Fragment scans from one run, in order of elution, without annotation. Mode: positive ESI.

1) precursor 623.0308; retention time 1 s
above 20% of base peak: 623.0320, 558.0165, 540.0057, 477.9902, 475.9932, 393.9710
5-20%: 541.0095, 457.9814, 455.9892, 415.9723, 413.9765, 351.9596, 331.9545, 289.9430

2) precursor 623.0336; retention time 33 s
above 20% of base peak: 623.0326, 558.0159, 540.0056, 477.9875, 475.9928, 455.9872, 393.9703
5-20%: 541.0109, 457.9820, 415.9700, 413.9776, 351.9577, 331.9529, 289.9453

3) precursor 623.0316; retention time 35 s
above 20% of base peak: 623.0328, 558.0179, 540.0054, 477.9868, 475.9952, 455.9889, 393.9707
5-20%: 541.0062, 415.9738, 413.9731, 351.9615, 331.9542, 289.9453, 287.9473

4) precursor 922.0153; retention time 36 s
above 20% of base peak: 922.0103
5-20%: 175.1175
below 5%: 789.9706, 677.9680, 617.4905, 565.9756, 309.0109, 303.0994, 301.1562, 152.0496, 147.1148

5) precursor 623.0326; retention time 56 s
above 20% of base peak: 623.0333, 558.0142, 540.0062, 477.9894, 475.9918, 455.9891, 393.9712
5-20%: 541.0070, 478.9861, 415.9724, 413.9792, 351.9594, 331.9546, 289.9443

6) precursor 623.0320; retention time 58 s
above 20% of base peak: 623.0315, 558.0172, 540.0056, 477.9901, 475.9952, 455.9868, 393.9698
5-20%: 541.0076, 415.9727, 413.9767, 351.9606, 331.9538, 289.9405, 269.9377

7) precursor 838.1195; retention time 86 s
above 20% of base peak: 622.0292, 217.0962, 144.0824
5-20%: 624.0352, 623.0345, 621.9661, 621.9092, 218.0931, 217.0544, 145.0859
below 5%: 836.0087, 644.0081, 622.9932, 540.0361

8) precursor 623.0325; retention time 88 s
above 20% of base peak: 623.0330, 558.0169, 540.0071, 477.9903, 475.9952, 455.9872, 393.9703
5-20%: 541.0092, 457.9834, 415.9706, 413.9784, 351.9614, 331.9534, 289.9420

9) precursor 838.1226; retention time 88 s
above 20% of base peak: 622.0349, 217.0920, 144.0783
5-20%: 623.0236, 218.1015
below 5%: 835.9539, 644.0156, 624.0319, 622.9658, 602.0507, 539.9787, 477.9897, 223.0575, 145.0827

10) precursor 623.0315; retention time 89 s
above 20% of base peak: 623.0320, 558.0187, 540.0051, 477.9895, 475.9939, 455.9885, 393.9692
5-20%: 541.0049, 457.9853, 415.9720, 413.9750, 351.9600, 331.9527, 289.9414

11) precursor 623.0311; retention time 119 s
above 20% of base peak: 623.0328, 558.0169, 540.0061, 477.9885, 475.9909, 393.9699
5-20%: 541.0078, 457.9818, 455.9852, 415.9714, 413.9767, 351.9607, 331.9537, 289.9442

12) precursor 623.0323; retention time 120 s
above 20% of base peak: 623.0312, 558.0172, 540.0060, 477.9890, 475.9937, 455.9863, 393.9700
5-20%: 541.0070, 415.9730, 413.9753, 353.9576, 351.9597, 331.9538, 289.9417

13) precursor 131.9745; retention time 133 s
above 20% of base peak: 130.0634
5-20%: 103.0531

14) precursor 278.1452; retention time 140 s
above 20% of base peak: 149.0239
5-20%: 246.1249, 217.0978, 167.0361, 150.0264, 121.0291
below 5%: 219.0689, 219.0403, 218.0965, 168.0680, 161.0703, 158.0833, 120.1053, 120.0797

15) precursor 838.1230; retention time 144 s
above 20% of base peak: 622.0316, 217.0979, 144.0810
5-20%: 623.0314, 218.0992
below 5%: 778.9674, 644.0128, 624.0395, 145.0725

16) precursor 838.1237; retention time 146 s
above 20% of base peak: 622.0285, 217.0928, 144.0809
5-20%: 644.0145, 623.0485, 623.0031, 621.9378, 621.8643, 218.1007
below 5%: 758.6196, 693.9532, 624.0354, 477.9583, 144.0511

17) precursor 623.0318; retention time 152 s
above 20% of base peak: 623.0306, 558.0139, 540.0063, 477.9890, 475.9913, 455.9875, 393.9677
5-20%: 541.0093, 457.9809, 415.9736, 413.9776, 351.9604, 331.9532, 289.9440

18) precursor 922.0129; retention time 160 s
above 20% of base peak: 922.0164
5-20%: 301.0718
below 5%: 789.9910, 789.9347, 731.9330, 677.9866, 622.0313, 303.0786, 303.0605, 302.0757, 302.0499, 301.1448, 226.0268, 219.0759

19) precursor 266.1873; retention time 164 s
above 20% of base peak: 222.1676, 221.1626, 137.1045
5-20%: 205.1720, 205.1031, 205.0705, 165.1055, 164.1023, 163.1242, 150.9078, 136.9076, 136.0750, 134.9052, 129.0578

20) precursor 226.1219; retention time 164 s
above 20% of base peak: 226.1241, 192.9821, 162.0572
5-20%: 208.0489, 200.0918, 199.0820, 198.0755, 190.0544, 181.0862, 181.0650, 180.0697, 170.0993, 155.0742, 136.0770

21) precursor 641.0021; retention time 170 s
above 20% of base peak: 602.0209
5-20%: 637.9716, 622.0234, 603.0057, 601.9294, 498.0600, 454.4210, 378.0522, 317.0739, 317.0459, 295.1544, 254.0346, 190.0520, 169.0914

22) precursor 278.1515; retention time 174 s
above 20% of base peak: 246.1235, 217.0960, 149.0226
5-20%: 204.0415, 200.1141, 186.0879, 182.1320, 171.0956, 147.0765, 146.0614, 124.0824, 121.0287, 120.0794, 108.0399

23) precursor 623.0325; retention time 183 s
above 20% of base peak: 623.0313, 558.0186, 540.0068, 477.9893, 475.9934, 455.9873, 393.9691
5-20%: 541.0102, 457.9857, 415.9742, 413.9774, 351.9588, 331.9535, 289.9429

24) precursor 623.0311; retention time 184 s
above 20% of base peak: 623.0317, 558.0154, 540.0059, 477.9902, 475.9924, 393.9697
5-20%: 541.0109, 457.9832, 455.9863, 415.9699, 413.9750, 395.9629, 351.9610, 331.9540

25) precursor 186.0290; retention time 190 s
above 20% of base peak: 169.0345, 167.0546, 151.0238
5-20%: 171.0295, 170.0339, 168.9824, 168.0570, 167.0040, 149.0463, 148.9903, 133.0149, 132.9617, 114.9512
below 5%: 150.0421

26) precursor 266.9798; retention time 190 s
above 20% of base peak: 258.9751, 243.0016, 241.0227, 240.9635, 169.0348, 167.0541
5-20%: 262.9936, 261.0131, 260.9572, 259.9781, 241.9636, 224.9914, 204.9431, 186.0313

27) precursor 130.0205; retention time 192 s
above 20% of base peak: 128.0538, 115.0030, 114.9484, 103.0506

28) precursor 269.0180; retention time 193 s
above 20% of base peak: 260.9645, 259.9734, 258.9749, 243.0025, 241.0206, 240.9619, 167.0590
5-20%: 261.0092, 244.9838, 242.9441, 241.9662, 224.9904, 204.9460, 169.0292

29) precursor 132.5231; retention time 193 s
above 20% of base peak: 130.9905, 130.0213, 115.0048, 114.9479, 107.0495, 104.9776, 97.9673

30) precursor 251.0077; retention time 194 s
above 20% of base peak: 243.0025, 241.0248, 231.0095, 224.9902
5-20%: 249.0224, 244.9912, 244.0029, 242.0236, 227.0343, 223.0118, 206.9817, 188.9677, 186.9965
below 5%: 205.0024

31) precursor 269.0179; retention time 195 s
above 20% of base peak: 260.9673, 258.9736, 243.0033, 241.0214, 240.9651, 169.0376
5-20%: 262.9345, 261.0120, 259.9783, 244.9973, 242.9424, 241.9686, 206.9425, 204.9426

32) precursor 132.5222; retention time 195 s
above 20% of base peak: 130.9254, 130.0705, 126.9257, 115.9924, 114.9494, 110.0664, 108.9161, 103.8792, 99.9232

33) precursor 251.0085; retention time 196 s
above 20% of base peak: 243.0024, 241.0220, 224.9915
5-20%: 249.0196, 244.9963, 244.0029, 242.0274, 231.0101, 227.0351, 223.0127, 206.9819, 188.9705, 186.9952
below 5%: 205.0031

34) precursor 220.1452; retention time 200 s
above 20% of base peak: 188.1174, 159.0920
5-20%: 199.0955, 190.9538, 190.0476, 189.1204, 189.0350, 163.0562, 162.0566, 160.0821, 160.0466, 117.0581, 115.0550, 103.0514

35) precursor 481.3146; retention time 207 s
above 20% of base peak: 305.2098, 287.2002
5-20%: 288.2008, 269.1908, 251.1809, 159.1179, 145.1007, 109.0641
below 5%: 463.3112, 306.2151, 270.1824, 199.1495, 157.1023, 147.1187

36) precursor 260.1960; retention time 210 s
above 20% of base peak: 226.0421, 225.0420
5-20%: 227.0211, 207.0327
below 5%: 247.0116, 229.0087, 228.0233, 224.9752, 209.0007, 191.1121, 173.1077, 144.0989, 116.0654, 112.1120

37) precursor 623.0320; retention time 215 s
above 20% of base peak: 623.0310, 558.0161, 540.0059, 477.9888, 475.9939, 455.9861, 393.9703
5-20%: 541.0086, 457.9840, 415.9727, 413.9769, 351.9592, 331.9532, 289.9435

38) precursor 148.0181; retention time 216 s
above 20% of base peak: 133.0153, 128.9418, 123.9699, 122.0601, 122.0187, 112.0438, 107.0565, 105.0729

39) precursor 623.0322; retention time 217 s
above 20% of base peak: 623.0316, 558.0168, 540.0060, 477.9907, 475.9915, 393.9706
5-20%: 541.0067, 457.9830, 455.9898, 415.9717, 413.9774, 351.9552, 331.9546, 289.9429

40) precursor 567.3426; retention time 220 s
above 20% of base peak: 567.3442, 516.1844
5-20%: 552.2006, 549.3372, 534.2032, 517.1931, 514.1862, 371.0529, 353.0462
below 5%: 516.1003, 442.3312, 413.0663, 353.0004, 157.0978

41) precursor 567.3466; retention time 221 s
above 20% of base peak: 534.1953, 517.1866, 516.1866
5-20%: 567.3497, 553.1984, 552.2015, 535.2112, 532.2069, 515.1839, 514.1782
below 5%: 552.1251, 516.0734, 500.1519, 159.1205

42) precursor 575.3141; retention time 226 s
above 20% of base peak: 575.3145, 450.2984
5-20%: 573.3444, 451.2975
below 5%: 573.3009, 517.1845, 452.3041, 451.2344, 450.2051, 449.3169, 233.1374, 215.1368, 130.0864, 126.0217

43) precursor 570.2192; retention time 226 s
above 20% of base peak: 567.3499, 552.2144, 517.1861, 516.1853
5-20%: 570.2211, 568.3477, 535.2150, 534.2031, 518.1838, 514.1685, 289.2184, 199.1394, 159.1177, 145.1021

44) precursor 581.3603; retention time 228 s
above 20% of base peak: 581.3593, 579.2606, 454.2402
5-20%: 579.1608, 559.2337, 558.2425, 540.2195, 534.1854, 522.2283, 516.1625, 217.1593, 187.1109, 169.1274, 126.0223

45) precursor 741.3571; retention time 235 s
above 20% of base peak: 741.3582, 616.3423, 573.3547, 572.3546
5-20%: 724.3420, 617.3439, 574.3560, 573.2845, 554.3379, 552.2113, 514.2888, 513.2759, 364.1252, 255.2158

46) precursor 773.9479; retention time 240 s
above 20% of base peak: 481.2796, 480.2760
5-20%: 516.2977, 498.2862, 482.2781, 462.2663
below 5%: 517.3006, 500.2858, 499.2903, 483.2793, 463.2704, 337.2520, 255.2105, 201.1634

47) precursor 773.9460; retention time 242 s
above 20% of base peak: 481.2793, 480.2762
5-20%: 516.2973, 498.2863, 482.2778, 462.2663
below 5%: 517.3012, 500.2868, 499.2904, 483.2793, 463.2684, 337.2516, 201.1632

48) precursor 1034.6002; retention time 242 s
above 20% of base peak: 481.2798, 480.2763
5-20%: 516.2977, 498.2865, 482.2774, 462.2662
below 5%: 517.2997, 500.2884, 499.2903, 483.2783, 463.2700, 337.2507, 201.1632

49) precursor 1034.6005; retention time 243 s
above 20% of base peak: 481.2798, 480.2764
5-20%: 516.2968, 498.2866, 482.2773, 462.2659
below 5%: 517.3007, 500.2888, 499.2904, 483.2793, 463.2703, 337.2513, 201.1635

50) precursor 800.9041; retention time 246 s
above 20% of base peak: 534.1970, 481.2789, 480.2766
5-20%: 552.2097, 536.1993, 535.1893, 498.2888, 482.2779, 462.2667
below 5%: 553.2076, 499.2925, 337.2403, 309.2585, 201.1642

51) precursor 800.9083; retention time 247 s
above 20% of base peak: 534.1977, 481.2798, 480.2752
5-20%: 552.2074, 536.1984, 535.2005, 498.2888, 482.2788, 462.2639
below 5%: 553.2101, 532.2034, 516.2959, 463.2701, 337.2485

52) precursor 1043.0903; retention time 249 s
above 20% of base peak: 538.2786, 516.2974, 498.2867, 481.2822, 480.2769
5-20%: 540.2816, 539.2844, 517.3007, 499.2924, 482.2762
below 5%: 1031.5863, 520.2737, 500.2890, 480.1632

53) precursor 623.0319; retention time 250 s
above 20% of base peak: 623.0314, 558.0180, 540.0062, 477.9886, 475.9937, 393.9704
5-20%: 541.0105, 457.9805, 455.9847, 415.9714, 413.9759, 351.9571, 331.9532, 289.9436

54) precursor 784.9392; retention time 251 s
above 20% of base peak: 538.2816, 481.2794, 480.2762
5-20%: 539.2817, 520.2687, 502.2602, 498.2851, 482.2776, 462.2667, 184.0724
below 5%: 516.2958, 499.2909, 399.3206, 337.2489

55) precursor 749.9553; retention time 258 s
above 20% of base peak: 465.2848, 464.2809
5-20%: 482.2926, 466.2842
below 5%: 500.3030, 484.2917, 483.2959, 467.2820, 339.2678, 215.1775, 208.0643, 201.1631, 126.0212

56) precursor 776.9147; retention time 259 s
above 20% of base peak: 518.2021, 465.2856, 464.2808
5-20%: 536.2095, 520.2054, 519.2040, 482.2961, 466.2806
below 5%: 537.2181, 516.2086, 483.2927, 339.2591, 208.0617, 201.1646

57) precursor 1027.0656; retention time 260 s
above 20% of base peak: 482.2912, 465.2870, 464.2815
5-20%: 1018.5052, 1017.5032, 999.5947, 999.4828, 982.4906, 981.4836, 518.2003, 500.3047, 483.2941, 466.2858
below 5%: 501.3090

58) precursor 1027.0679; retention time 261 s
above 20% of base peak: 482.2915, 465.2848, 464.2809
5-20%: 1017.5087, 999.4872, 981.4821, 518.2034, 500.2993, 483.2996, 466.2871
below 5%: 999.6017, 982.4872, 522.2855, 484.2911

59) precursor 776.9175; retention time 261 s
above 20% of base peak: 518.2010, 465.2849, 464.2802
5-20%: 536.2084, 520.2086, 519.2032, 482.2885, 466.2814, 339.2684
below 5%: 537.2133, 483.2925, 467.2863, 208.0641, 201.1642

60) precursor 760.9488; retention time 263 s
above 20% of base peak: 522.2845, 504.2735, 465.2836, 464.2815, 184.0723
5-20%: 524.2933, 523.2864, 505.2782, 487.2677, 486.2643, 482.2896, 480.2795, 466.2842
below 5%: 483.2907

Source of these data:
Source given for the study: animalia
Acquired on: maXis
Preparation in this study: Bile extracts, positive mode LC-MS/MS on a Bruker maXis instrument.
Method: positive mode LC-MS/MS, maXis
Material: bile
Study: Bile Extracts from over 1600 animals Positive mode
